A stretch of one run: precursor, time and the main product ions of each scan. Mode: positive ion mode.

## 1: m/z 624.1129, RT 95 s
Peak  m/z  Int. %
1  540.006  11
2  622.029  100

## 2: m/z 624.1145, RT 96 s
Peak  m/z  Int. %
1  540.005  10
2  622.028  100

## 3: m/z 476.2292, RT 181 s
Peak  m/z  Int. %
1  177.057  11
2  221.080  100
3  222.083  9

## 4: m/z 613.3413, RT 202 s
Peak  m/z  Int. %
1  613.340  100

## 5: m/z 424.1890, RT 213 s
Peak  m/z  Int. %
1  124.076  19
2  138.090  4
3  180.102  100
4  181.106  6
5  303.168  15

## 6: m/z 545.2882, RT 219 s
Peak  m/z  Int. %
1  89.060  4
2  133.085  5
3  217.102  3
4  243.116  3
5  305.155  2
6  393.204  3
7  520.259  5
8  520.769  4
9  542.278  39
10  542.781  24
11  543.280  14
12  545.286  100

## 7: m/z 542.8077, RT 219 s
Peak  m/z  Int. %
1  89.058  52
2  111.044  48
3  133.084  60
4  180.100  46
5  251.082  57
6  261.129  89
7  349.184  70
8  393.212  51
9  481.254  48
10  520.267  100
11  522.271  54
12  540.247  49

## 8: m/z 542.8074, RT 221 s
Peak  m/z  Int. %
1  133.085  100
2  155.072  44
3  305.155  45
4  349.182  59
5  393.216  44
6  437.248  60
7  520.264  48
8  520.764  48

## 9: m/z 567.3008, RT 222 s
Peak  m/z  Int. %
1  89.059  2
2  133.085  3
3  217.108  2
4  261.130  2
5  277.095  2
6  305.155  3
7  349.186  2
8  393.206  2
9  437.242  2
10  542.279  5
11  564.290  37
12  564.790  19
13  565.293  10
14  565.791  5
15  567.299  100

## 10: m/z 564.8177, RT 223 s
Peak  m/z  Int. %
1  89.060  100
2  111.044  26
3  116.068  30
4  133.085  77
5  180.102  27
6  199.094  38
7  217.104  33
8  243.121  30
9  261.130  67
10  287.150  47
11  305.153  36
12  349.182  32
13  393.212  52
14  437.233  56
15  481.261  41
16  542.277  47
17  542.780  24
18  547.273  24

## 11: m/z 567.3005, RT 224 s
Peak  m/z  Int. %
1  87.045  4
2  89.060  10
3  133.084  12
4  155.069  5
5  177.111  6
6  180.101  3
7  199.095  6
8  243.116  3
9  261.132  4
10  305.157  4
11  391.203  3
12  393.208  4
13  437.242  3
14  542.275  8
15  564.290  37
16  564.794  25
17  565.294  10
18  567.299  100

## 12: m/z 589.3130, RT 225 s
Peak  m/z  Int. %
1  133.086  5
2  177.108  2
3  305.153  1
4  349.182  2
5  393.206  3
6  437.237  2
7  558.013  2
8  564.294  2
9  564.792  2
10  586.304  34
11  586.807  19
12  587.306  9
13  587.803  2
14  589.313  100

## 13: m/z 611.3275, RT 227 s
Peak  m/z  Int. %
1  89.059  1
2  133.085  5
3  177.111  2
4  261.130  2
5  305.157  2
6  349.186  3
7  393.210  4
8  437.236  3
9  586.314  2
10  608.317  35
11  608.820  16
12  609.316  9
13  609.820  4
14  611.325  100

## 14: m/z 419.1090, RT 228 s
Peak  m/z  Int. %
1  156.080  55
2  157.088  10
3  294.133  5
4  298.088  100
5  299.090  19
6  300.091  5
7  321.086  5

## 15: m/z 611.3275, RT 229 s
Peak  m/z  Int. %
1  89.059  7
2  99.043  3
3  111.044  2
4  131.070  3
5  133.085  15
6  155.070  4
7  157.083  2
8  173.080  2
9  177.113  3
10  180.102  2
11  199.095  4
12  229.107  2
13  239.147  2
14  243.119  3
15  261.132  3
16  287.147  2
17  331.172  2
18  349.188  2
19  393.208  3
20  437.236  4
21  481.269  3
22  586.815  2
23  608.320  26
24  608.821  10
25  609.318  7
26  609.816  2
27  611.326  100

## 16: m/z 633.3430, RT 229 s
Peak  m/z  Int. %
1  89.060  4
2  133.084  4
3  261.133  1
4  305.155  2
5  349.184  2
6  393.204  2
7  437.234  2
8  481.256  2
9  630.328  32
10  630.830  20
11  631.336  12
12  631.826  2
13  633.338  100

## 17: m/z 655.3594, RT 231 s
Peak  m/z  Int. %
1  89.059  1
2  133.086  5
3  243.121  1
4  261.131  1
5  349.182  2
6  393.209  2
7  437.234  2
8  525.288  2
9  630.331  1
10  652.342  27
11  652.846  20
12  653.345  12
13  653.852  2
14  655.351  100

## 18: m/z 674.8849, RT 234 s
Peak  m/z  Int. %
1  89.060  68
2  111.042  21
3  113.060  23
4  133.085  100
5  177.114  59
6  178.117  20
7  199.097  36
8  261.129  21
9  287.149  31
10  305.158  22
11  349.183  36
12  393.210  45
13  437.236  61
14  481.259  60
15  525.284  19
16  653.344  25

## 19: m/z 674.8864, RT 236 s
Peak  m/z  Int. %
1  89.059  49
2  111.045  21
3  133.085  100
4  177.112  21
5  199.098  20
6  305.155  17
7  481.271  18
8  525.287  18

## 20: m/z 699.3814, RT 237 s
Peak  m/z  Int. %
1  89.061  10
2  113.058  3
3  133.085  16
4  137.059  3
5  177.113  6
6  199.095  3
7  243.129  3
8  375.202  3
9  393.209  5
10  437.236  3
11  481.266  4
12  696.368  17
13  696.873  18
14  697.368  10
15  699.377  100

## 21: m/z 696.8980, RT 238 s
Peak  m/z  Int. %
1  89.058  34
2  113.060  28
3  133.085  100
4  177.112  36
5  481.266  22
6  622.028  35

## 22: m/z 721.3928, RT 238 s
Peak  m/z  Int. %
1  89.059  5
2  133.086  6
3  177.110  5
4  393.214  4
5  437.238  3
6  472.208  9
7  473.203  3
8  481.254  3
9  525.284  2
10  622.038  3
11  718.384  26
12  718.884  20
13  719.378  6
14  719.880  4
15  721.390  100

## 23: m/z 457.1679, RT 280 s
Peak  m/z  Int. %
1  91.055  10
2  117.068  15
3  167.085  16
4  182.098  16
5  208.117  5
6  210.089  15
7  211.113  37
8  222.103  6
9  238.122  100
10  239.126  17
11  250.122  7
12  268.133  76
13  269.136  12

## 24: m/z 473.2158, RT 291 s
Peak  m/z  Int. %
1  161.059  4
2  335.232  5
3  353.243  12
4  355.258  5
5  371.256  6
6  427.211  8
7  429.261  100
8  430.266  41
9  431.267  9
10  445.225  18
11  447.274  26
12  448.276  22
13  463.236  8

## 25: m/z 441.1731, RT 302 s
Peak  m/z  Int. %
1  117.070  4
2  196.112  27
3  224.108  7
4  252.138  100
5  253.143  12

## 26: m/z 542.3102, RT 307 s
Peak  m/z  Int. %
1  121.099  6
2  136.038  12
3  185.131  8
4  192.063  7
5  199.146  12
6  209.132  11
7  211.144  7
8  218.083  8
9  227.141  33
10  228.145  6
11  236.091  22
12  253.158  10
13  254.162  6
14  293.226  7
15  317.224  23
16  335.236  100
17  336.240  25
18  337.254  9
19  353.248  41
20  354.253  16
21  371.257  10
22  380.185  8
23  488.279  31
24  489.285  13
25  506.291  33
26  507.294  13
27  524.301  18
28  525.303  6

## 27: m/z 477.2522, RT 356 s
Peak  m/z  Int. %
1  395.227  9
2  413.240  21
3  414.243  6
4  415.277  15
5  416.282  7
6  431.242  41
7  432.251  20
8  449.257  100
9  450.264  17
10  451.257  6
11  467.268  24
12  468.274  10

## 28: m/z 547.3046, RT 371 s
Peak  m/z  Int. %
1  492.309  37
2  532.304  100
3  533.314  27

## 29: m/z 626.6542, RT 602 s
Peak  m/z  Int. %
1  190.902  11
2  393.971  5
3  394.967  4
4  478.995  7
5  541.007  9
6  542.007  5
7  559.024  6
8  622.029  8
9  623.032  100
10  624.035  69
11  625.036  10

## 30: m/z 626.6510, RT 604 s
Peak  m/z  Int. %
1  190.900  7
2  476.994  7
3  478.989  6
4  540.007  5
5  541.012  14
6  542.017  8
7  559.014  5
8  622.031  4
9  623.033  100
10  624.036  78
11  625.041  7

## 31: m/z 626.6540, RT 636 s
Peak  m/z  Int. %
1  190.902  4
2  393.968  5
3  415.978  5
4  456.994  5
5  476.998  4
6  477.993  5
7  478.990  8
8  540.008  4
9  541.007  16
10  542.013  8
11  559.018  8
12  560.015  4
13  622.030  6
14  623.032  100
15  624.034  81
16  625.042  7

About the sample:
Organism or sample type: Homo sapiens
Mass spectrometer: impact
Sample: treatment: surgery (ileocolonic resection or colectomy); clinical group: Crohn's disease; material: feces
Study: SEED Grants - IBD Fecal
Accession: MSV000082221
